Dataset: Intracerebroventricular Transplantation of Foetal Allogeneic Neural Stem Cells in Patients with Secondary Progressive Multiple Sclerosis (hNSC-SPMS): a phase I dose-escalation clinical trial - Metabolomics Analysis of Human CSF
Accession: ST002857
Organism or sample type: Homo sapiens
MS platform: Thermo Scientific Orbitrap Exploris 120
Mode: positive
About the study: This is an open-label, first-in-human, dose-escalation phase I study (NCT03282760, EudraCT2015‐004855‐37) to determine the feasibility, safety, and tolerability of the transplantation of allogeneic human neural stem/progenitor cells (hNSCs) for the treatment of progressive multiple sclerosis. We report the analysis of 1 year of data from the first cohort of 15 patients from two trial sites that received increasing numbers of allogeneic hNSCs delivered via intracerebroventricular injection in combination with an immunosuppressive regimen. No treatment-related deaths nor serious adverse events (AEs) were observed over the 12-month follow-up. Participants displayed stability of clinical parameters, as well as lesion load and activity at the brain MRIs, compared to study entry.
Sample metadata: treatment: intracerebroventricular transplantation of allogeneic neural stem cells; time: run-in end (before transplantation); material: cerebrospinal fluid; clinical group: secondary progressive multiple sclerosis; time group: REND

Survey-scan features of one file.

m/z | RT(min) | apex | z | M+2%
232.1544 | 1.75 | 1.2e5 | - | -
159.0258 | 1.76 | 3.8e5 | - | -
219.1068 | 1.76 | 3.5e5 | - | -
277.1258 | 1.76 | 3.0e5 | - | -
214.0897 | 1.76 | 2.0e5 | - | -
280.9968 | 1.76 | 1.3e5 | - | -
441.1887 | 1.76 | 8.5e4 | - | -
166.0863 | 1.76 | 8.1e4 | - | -
112.5196 | 1.76 | 6.0e4 | - | -
147.5177 | 1.76 | 5.7e4 | - | -
179.5391 | 1.76 | 5.2e4 | - | -
173.1284 | 1.76 | 2.5e5 | - | -
247.1152 | 1.76 | 1.5e5 | - | -
126.0551 | 1.76 | 1.1e5 | - | -
195.1104 | 1.76 | 7.7e4 | - | -
123.9645 | 1.77 | 6.6e5 | - | -
298.0969 | 1.77 | 3.9e5 | - | -
157.0835 | 1.77 | 3.4e5 | - | -
247.1288 | 1.77 | 1.6e5 | - | -
174.1125 | 1.77 | 6.8e4 | - | -
130.1591 | 1.77 | 4.0e5 | - | -
136.1121 | 1.77 | 1.3e5 | - | -
101.0600 | 1.77 | 6.8e4 | - | -
147.0377 | 1.78 | 2.8e5 | - | -
275.1101 | 1.78 | 2.1e5 | - | -
166.0838 | 1.78 | 1.4e5 | - | -
321.1521 | 1.78 | 1.3e5 | - | -
146.1176 | 1.78 | 1.1e5 | - | -
133.0860 | 1.78 | 1.1e5 | - | -
279.2319 | 1.78 | 6.9e4 | - | -
316.1965 | 1.78 | 6.4e4 | - | -
144.1019 | 1.78 | 6.1e4 | - | -
151.0754 | 1.78 | 5.6e4 | - | -
147.9774 | 1.78 | 5.5e4 | - | -
170.1176 | 1.78 | 6.0e5 | - | -
152.1070 | 1.78 | 2.9e5 | - | -
187.0940 | 1.78 | 2.5e5 | - | -
159.0917 | 1.78 | 2.3e5 | - | -
192.0995 | 1.78 | 1.0e5 | - | -
146.0601 | 1.78 | 8.6e4 | - | -
181.9882 | 1.78 | 7.9e4 | - | -
89.0109 | 1.78 | 6.1e4 | - | -
127.0755 | 1.78 | 6.1e4 | - | -
217.0343 | 1.78 | 5.9e4 | - | -
147.0309 | 1.78 | 5.7e4 | - | -
109.1014 | 1.78 | 5.6e4 | - | -
506.9625 | 1.79 | 2.7e5 | - | -
508.9606 | 1.79 | 2.4e5 | - | -
291.1414 | 1.79 | 2.1e5 | - | -
155.9907 | 1.79 | 7.3e4 | - | -
128.9043 | 1.79 | 6.8e4 | - | -
229.1046 | 1.79 | 6.3e4 | - | -
123.0554 | 1.79 | 5.5e4 | - | -
150.0142 | 1.79 | 5.5e4 | - | -
189.9798 | 1.79 | 5.5e4 | - | -
87.0918 | 1.79 | 5.4e4 | - | -
195.1128 | 1.79 | 4.1e5 | - | -
115.0755 | 1.79 | 1.3e5 | - | -
182.0690 | 1.79 | 9.9e4 | - | -
267.1955 | 1.79 | 9.9e4 | - | -
522.9366 | 1.79 | 7.5e4 | - | -
98.0163 | 1.79 | 7.3e4 | - | -
112.5196 | 1.79 | 7.1e4 | - | -
173.0808 | 1.79 | 7.1e4 | - | -
88.0758 | 1.79 | 7.0e4 | - | -
669.1751 | 1.79 | 6.4e4 | - | -
630.1924 | 1.79 | 6.2e4 | - | -
158.0964 | 1.79 | 4.7e5 | - | -
153.0910 | 1.79 | 5.4e4 | - | -
372.2592 | 1.80 | 4.1e5 | - | -
167.1066 | 1.80 | 6.7e4 | - | -
157.0859 | 1.80 | 6.2e4 | - | -
247.1441 | 1.80 | 4.4e5 | - | -
246.1700 | 1.80 | 3.4e5 | - | -
183.0991 | 1.80 | 3.2e5 | - | -
157.0835 | 1.80 | 3.2e5 | - | -
150.1277 | 1.80 | 1.6e5 | - | -
143.1067 | 1.80 | 1.4e5 | - | -
201.1097 | 1.80 | 1.4e5 | - | -
135.1017 | 1.80 | 1.1e5 | - | -
393.2096 | 1.81 | 8.8e5 | - | -
199.0941 | 1.81 | 2.9e5 | - | -
200.9957 | 1.81 | 7.3e4 | - | -
891.7796 | 1.81 | 6.5e5 | - | -
225.1096 | 1.81 | 2.3e5 | - | -
215.0890 | 1.81 | 2.2e5 | - | -
175.0964 | 1.81 | 1.7e5 | - | -
184.4854 | 1.81 | 6.4e4 | - | -
954.9780 | 1.82 | 3.8e5 | - | -
194.1176 | 1.82 | 2.3e5 | - | -
892.8473 | 1.82 | 1.2e5 | - | -
259.1152 | 1.83 | 5.1e5 | - | -
132.0445 | 1.83 | 4.4e5 | - | -
238.1412 | 1.83 | 1.6e5 | - | -
298.1860 | 1.83 | 1.4e5 | - | -
737.7318 | 1.83 | 3.3e5 | - | -
829.8217 | 1.83 | 2.7e5 | - | -
459.2567 | 1.83 | 2.7e5 | - | -
737.5090 | 1.84 | 2.7e5 | 3 | -
737.6212 | 1.84 | 2.4e5 | - | -
141.0911 | 1.84 | 2.2e5 | - | -
347.1679 | 1.84 | 1.5e5 | - | -
223.0940 | 1.84 | 1.4e5 | - | -
239.1755 | 1.84 | 1.2e5 | - | -
169.0855 | 1.84 | 1.2e5 | - | -
797.0548 | 1.84 | 9.9e4 | - | -
211.1304 | 1.84 | 2.8e5 | - | -
303.1415 | 1.84 | 2.2e5 | - | -
189.1486 | 1.84 | 1.4e5 | - | -
272.2301 | 1.84 | 1.3e5 | - | -
170.1176 | 1.84 | 8.4e5 | - | -
213.1097 | 1.84 | 2.7e5 | - | -
192.9762 | 1.84 | 2.6e5 | - | -
171.1380 | 1.84 | 2.3e5 | - | -
115.0755 | 1.84 | 2.0e5 | - | -
183.1016 | 1.84 | 1.4e5 | - | -
203.0811 | 1.84 | 1.4e5 | - | -
117.5302 | 1.84 | 1.1e5 | - | -
156.1019 | 1.85 | 7.8e5 | - | -
257.0995 | 1.85 | 2.5e5 | - | -
101.0599 | 1.85 | 1.5e5 | - | -
259.1516 | 1.85 | 4.0e5 | - | -
363.2378 | 1.85 | 3.9e5 | - | -
252.1570 | 1.85 | 3.4e5 | - | -
385.2198 | 1.85 | 3.1e5 | - | -
330.1629 | 1.85 | 1.5e5 | - | -
155.0703 | 1.85 | 9.4e4 | - | -
344.2149 | 1.85 | 9.3e4 | - | -
213.1418 | 1.86 | 5.9e5 | - | -
112.5193 | 1.86 | 1.2e5 | - | -
267.1202 | 1.86 | 1.1e5 | - | -
102.0916 | 1.86 | 8.9e4 | - | -
103.5078 | 1.86 | 1.8e5 | - | -
763.9773 | 1.86 | 1.7e5 | - | -
117.9597 | 1.86 | 1.3e5 | - | -
94.5024 | 1.86 | 1.3e5 | - | -
237.1097 | 1.86 | 1.3e5 | - | -
267.1955 | 1.86 | 1.0e5 | - | -
89.0084 | 1.87 | 3.4e5 | - | -
170.0964 | 1.87 | 2.3e5 | - | -
73.0648 | 1.87 | 1.0e5 | - | -
211.1441 | 1.87 | 8.4e5 | 1 | -
98.0138 | 1.87 | 5.2e5 | - | -
111.9685 | 1.87 | 3.0e5 | - | -
766.9801 | 1.87 | 2.4e5 | - | -
93.5040 | 1.87 | 2.0e5 | - | -
257.1681 | 1.87 | 1.8e5 | - | -
126.0551 | 1.87 | 1.0e5 | - | -
837.9633 | 1.87 | 9.2e4 | - | -
209.1147 | 1.87 | 9.1e4 | - | -
838.0894 | 1.87 | 8.6e4 | - | -
115.9643 | 1.88 | 2.9e5 | - | -
102.5094 | 1.88 | 2.7e5 | - | -
111.5193 | 1.88 | 2.7e5 | - | -
123.0806 | 1.88 | 2.0e5 | - | -
256.2635 | 1.88 | 1.9e5 | - | -
485.1128 | 1.88 | 1.5e5 | - | -
119.5231 | 1.88 | 1.1e5 | - | -
136.0619 | 1.88 | 1.0e5 | - | -
228.1594 | 1.88 | 7.1e4 | - | -
147.0309 | 1.88 | 6.8e4 | - | -
329.1596 | 1.88 | 7.7e5 | - | -
149.1173 | 1.88 | 5.9e5 | - | -
190.9793 | 1.88 | 4.1e5 | - | -
243.1201 | 1.88 | 2.9e5 | - | -
94.0452 | 1.88 | 2.8e5 | - | -
113.0169 | 1.88 | 2.8e5 | - | -
269.2111 | 1.88 | 2.7e5 | - | -
862.7273 | 1.88 | 1.8e5 | - | -
90.0054 | 1.88 | 1.5e5 | - | -
221.0784 | 1.88 | 1.4e5 | - | -
767.0913 | 1.88 | 1.4e5 | - | -
169.0859 | 1.88 | 1.3e5 | - | -
862.3511 | 1.88 | 9.5e4 | - | -
184.4854 | 1.88 | 7.5e4 | - | -
88.5092 | 1.89 | 7.5e5 | - | -
102.0341 | 1.89 | 3.5e5 | - | -
90.0071 | 1.89 | 2.8e5 | - | -
267.0428 | 1.89 | 2.1e5 | - | -
441.2461 | 1.89 | 1.9e5 | - | -
236.1257 | 1.89 | 1.9e5 | - | -
301.1258 | 1.89 | 1.9e5 | - | -
953.7673 | 1.89 | 1.3e5 | - | -
859.8523 | 1.89 | 1.2e5 | - | -
952.2683 | 1.89 | 8.4e4 | - | -
239.0890 | 1.89 | 8.7e5 | - | -
272.0580 | 1.89 | 8.3e5 | - | -
154.5565 | 1.89 | 8.1e5 | - | -
217.1911 | 1.89 | 7.1e5 | - | -
143.0485 | 1.89 | 6.1e5 | - | -
212.1257 | 1.89 | 5.3e5 | - | -
210.0891 | 1.89 | 3.2e5 | - | -
764.3136 | 1.89 | 2.8e5 | - | -
134.0432 | 1.89 | 2.4e5 | - | -
137.0962 | 1.89 | 2.3e5 | - | -
109.5243 | 1.89 | 1.7e5 | - | -
119.0294 | 1.89 | 1.6e5 | - | -
859.7259 | 1.89 | 1.5e5 | - | -
114.9643 | 1.89 | 1.4e5 | - | -
195.1126 | 1.89 | 1.4e5 | - | -
764.4249 | 1.89 | 1.0e5 | - | -
183.0214 | 1.89 | 1.0e5 | - | -
241.1799 | 1.89 | 9.1e4 | - | -
84.0809 | 1.89 | 8.3e4 | - | -
146.0811 | 1.89 | 8.0e4 | - | -
143.0340 | 1.89 | 7.8e4 | - | -
287.1465 | 1.89 | 4.9e5 | - | -
68.9935 | 1.89 | 4.6e5 | - | -
152.9949 | 1.89 | 3.5e5 | - | -
195.9934 | 1.89 | 2.5e5 | - | -
859.4753 | 1.89 | 2.1e5 | - | -
862.6005 | 1.89 | 1.6e5 | - | -
104.5072 | 1.89 | 1.5e5 | - | -
862.4757 | 1.89 | 1.1e5 | - | -
235.0941 | 1.89 | 1.1e5 | - | -
116.0151 | 1.89 | 1.0e5 | - | -
178.9907 | 1.89 | 9.3e4 | - | -
668.1778 | 1.89 | 8.5e4 | - | -
265.1047 | 1.89 | 8.0e4 | - | -
187.1264 | 1.89 | 7.1e4 | - | -
129.9791 | 1.89 | 6.5e4 | - | -
157.0132 | 1.89 | 6.5e4 | - | -
130.0500 | 1.89 | 6.3e4 | - | -
109.5218 | 1.90 | 5.9e5 | - | -
99.0108 | 1.90 | 2.2e5 | - | -
317.1936 | 1.90 | 2.1e5 | - | -
766.8685 | 1.90 | 1.4e5 | - | -
76.0393 | 1.90 | 1.1e5 | - | -
153.9934 | 1.90 | 1.0e5 | - | -
282.2792 | 1.90 | 9.5e4 | - | -
594.1587 | 1.90 | 9.4e4 | - | -
767.3143 | 1.90 | 9.2e4 | - | -
341.3051 | 1.90 | 9.0e4 | - | -
116.5243 | 1.90 | 9.0e4 | - | -
196.0168 | 1.90 | 8.9e4 | - | -
362.2256 | 1.90 | 8.2e4 | - | -
340.2847 | 1.90 | 7.9e4 | - | -
107.5176 | 1.90 | 7.0e4 | - | -
369.3517 | 1.90 | 6.5e4 | - | -
91.5047 | 1.90 | 1.8e5 | - | -
153.0910 | 1.90 | 1.7e5 | - | -
155.9907 | 1.90 | 1.7e5 | - | -
318.8867 | 1.90 | 1.4e5 | - | -
158.9861 | 1.90 | 1.3e5 | - | -
328.9155 | 1.90 | 1.2e5 | - | -
167.9986 | 1.90 | 1.1e5 | - | -
188.0005 | 1.90 | 9.7e4 | - | -
561.1287 | 1.90 | 9.6e4 | - | -
237.2213 | 1.90 | 9.1e4 | - | -
281.1724 | 1.90 | 8.7e4 | - | -
456.1680 | 1.90 | 7.4e4 | - | -
140.9958 | 1.90 | 6.7e4 | - | -
101.0599 | 1.90 | 6.4e4 | - | -
90.5070 | 1.91 | 4.6e5 | - | -
193.0837 | 1.91 | 1.7e5 | - | -
112.9670 | 1.91 | 1.2e5 | - | -
188.1280 | 1.91 | 9.0e4 | - | -
521.1362 | 1.91 | 8.6e4 | - | -
181.0859 | 1.91 | 5.6e4 | - | -
311.1466 | 1.91 | 5.1e4 | - | -
206.1151 | 1.91 | 8.7e5 | - | -
271.1516 | 1.91 | 7.0e5 | - | -
186.1488 | 1.91 | 4.8e5 | - | -
184.1332 | 1.91 | 4.2e5 | - | -
111.5220 | 1.91 | 4.0e5 | - | -
156.9906 | 1.91 | 2.9e5 | - | -
137.1326 | 1.91 | 2.4e5 | - | -
175.0342 | 1.91 | 1.8e5 | - | -
115.0158 | 1.91 | 1.7e5 | - | -
145.9792 | 1.91 | 1.6e5 | - | -
99.0098 | 1.91 | 1.1e5 | - | -
355.0700 | 1.91 | 9.4e4 | - | -
117.5302 | 1.91 | 8.9e4 | - | -
116.1072 | 1.91 | 8.2e4 | - | -
195.1227 | 1.91 | 8.1e4 | - | -
235.2057 | 1.91 | 7.7e4 | - | -
90.0085 | 1.92 | 8.5e5 | - | -
248.1258 | 1.92 | 5.7e5 | - | -
110.5188 | 1.92 | 3.8e5 | - | -
441.2460 | 1.92 | 3.3e5 | - | -
226.1438 | 1.92 | 3.2e5 | - | -
268.1519 | 1.92 | 1.6e5 | - | -
309.1673 | 1.92 | 9.5e4 | - | -
445.2774 | 1.92 | 9.1e4 | - | -
135.1169 | 1.92 | 8.1e4 | - | -
285.2054 | 1.92 | 7.5e4 | - | -
285.1309 | 1.92 | 7.2e4 | - | -
595.1557 | 1.92 | 6.5e4 | - | -
201.1121 | 1.92 | 5.8e4 | - | -
249.5929 | 1.92 | 5.2e4 | - | -
270.2144 | 1.92 | 5.0e4 | - | -
198.1488 | 1.92 | 4.9e5 | - | -
140.0683 | 1.92 | 4.2e5 | - | -
216.1594 | 1.92 | 2.6e5 | - | -
171.0992 | 1.92 | 2.5e5 | - | -
163.0390 | 1.92 | 1.9e5 | - | -
405.2385 | 1.92 | 1.9e5 | - | -
269.1358 | 1.92 | 1.4e5 | - | -
520.1391 | 1.92 | 1.1e5 | - | -
327.2167 | 1.92 | 9.7e4 | - | -
227.1280 | 1.92 | 8.7e4 | - | -
243.1955 | 1.92 | 7.8e4 | - | -
537.1498 | 1.92 | 6.4e4 | - | -
277.1046 | 1.92 | 6.0e4 | - | -
110.5206 | 1.93 | 6.3e5 | - | -
554.1762 | 1.93 | 2.5e5 | 1 | -
630.1923 | 1.93 | 1.3e5 | - | -
265.1408 | 1.93 | 1.2e5 | - | -
115.0759 | 1.93 | 9.7e4 | - | -
279.2319 | 1.93 | 7.9e4 | - | -
311.2205 | 1.93 | 5.6e4 | - | -
250.1414 | 1.93 | 4.8e5 | - | -
628.1952 | 1.93 | 4.2e5 | - | -
267.1566 | 1.93 | 3.3e5 | - | -
153.0546 | 1.93 | 2.9e5 | - | -
367.2092 | 1.93 | 1.8e5 | - | -
127.1119 | 1.93 | 1.8e5 | - | -
197.0002 | 1.93 | 1.4e5 | - | -
225.0430 | 1.93 | 1.3e5 | - | -
145.1223 | 1.93 | 1.1e5 | - | -
227.1642 | 1.93 | 1.0e5 | - | -
291.1958 | 1.93 | 9.5e4 | - | -
185.1172 | 1.93 | 9.0e4 | - | -
337.1624 | 1.93 | 7.0e4 | - | -
207.1380 | 1.93 | 6.4e4 | - | -
224.9884 | 1.93 | 6.0e4 | - | -
159.1128 | 1.93 | 5.8e4 | - | -
345.2272 | 1.93 | 3.4e5 | - | -
119.0138 | 1.93 | 2.7e5 | - | -
112.5198 | 1.93 | 1.8e5 | - | -
119.0294 | 1.93 | 8.7e4 | - | -
100.0141 | 1.93 | 7.3e4 | - | -
209.0130 | 1.93 | 5.5e4 | - | -
129.9790 | 1.93 | 5.3e4 | - | -
180.9898 | 1.94 | 5.8e5 | - | -
223.9884 | 1.94 | 4.4e5 | - | -
140.1071 | 1.94 | 4.3e5 | - | -
90.9768 | 1.94 | 3.8e5 | - | -
131.5336 | 1.94 | 3.3e5 | - | -
519.1391 | 1.94 | 3.0e5 | - | -
302.0200 | 1.94 | 2.8e5 | - | -
139.9633 | 1.94 | 2.8e5 | - | -
181.9882 | 1.94 | 2.7e5 | - | -
199.1692 | 1.94 | 2.7e5 | - | -
138.9954 | 1.94 | 2.4e5 | - | -
139.9880 | 1.94 | 2.3e5 | - | -
186.9809 | 1.94 | 2.3e5 | - | -
383.2177 | 1.94 | 2.0e5 | - | -
183.9856 | 1.94 | 2.0e5 | - | -
201.9909 | 1.94 | 1.8e5 | - | -
283.0304 | 1.94 | 1.7e5 | - | -
239.1618 | 1.94 | 1.4e5 | - | -
200.0005 | 1.94 | 1.2e5 | - | -
200.9957 | 1.94 | 1.2e5 | - | -
140.9617 | 1.94 | 1.1e5 | - | -
142.9605 | 1.94 | 1.0e5 | - | -
224.0117 | 1.94 | 9.1e4 | - | -
157.9738 | 1.94 | 8.4e4 | - | -
345.1886 | 1.94 | 6.2e4 | - | -
168.0550 | 1.94 | 7.0e5 | - | -
177.0398 | 1.94 | 6.5e5 | - | -
130.5334 | 1.94 | 6.0e5 | - | -
150.0444 | 1.94 | 5.3e5 | - | -
202.1802 | 1.94 | 5.0e5 | - | -
169.0347 | 1.94 | 4.7e5 | - | -
166.1121 | 1.94 | 4.2e5 | - | -
191.0710 | 1.94 | 3.8e5 | - | -
361.2222 | 1.94 | 3.6e5 | - | -
633.1507 | 1.94 | 2.9e5 | 1 | -
192.0507 | 1.94 | 2.4e5 | - | -
279.1203 | 1.94 | 2.3e5 | - | -
151.0242 | 1.94 | 2.3e5 | - | -
207.0867 | 1.94 | 1.9e5 | - | -
169.1223 | 1.94 | 1.5e5 | - | -
187.1328 | 1.94 | 1.5e5 | - | -
207.5023 | 1.94 | 9.7e4 | - | -
184.1695 | 1.94 | 9.4e4 | - | -
128.1071 | 1.94 | 9.0e4 | - | -
151.1118 | 1.94 | 8.6e4 | - | -
89.0108 | 1.94 | 7.1e4 | - | -
165.9910 | 1.94 | 5.7e4 | - | -
132.0656 | 1.94 | 5.6e4 | - | -
300.2615 | 1.94 | 5.4e4 | - | -
707.1694 | 1.95 | 1.2e5 | - | -
131.0351 | 1.95 | 8.4e4 | - | -
325.1626 | 1.95 | 6.2e4 | - | -
125.5356 | 1.95 | 5.9e4 | - | -
520.3401 | 1.95 | 7.2e5 | 1 | -
309.2272 | 1.95 | 7.2e5 | - | -
266.1727 | 1.95 | 4.7e5 | - | -
244.1908 | 1.95 | 2.7e5 | - | -
371.2405 | 1.95 | 1.6e5 | - | -
313.2373 | 1.95 | 1.2e5 | - | -
202.1437 | 1.95 | 1.1e5 | - | -
293.1360 | 1.95 | 8.4e4 | - | -
147.9774 | 1.95 | 8.2e4 | - | -
259.1541 | 1.95 | 7.1e4 | - | -
160.0968 | 1.95 | 6.9e4 | - | -
158.1539 | 1.95 | 6.0e4 | - | -
207.0991 | 1.96 | 3.7e5 | - | -
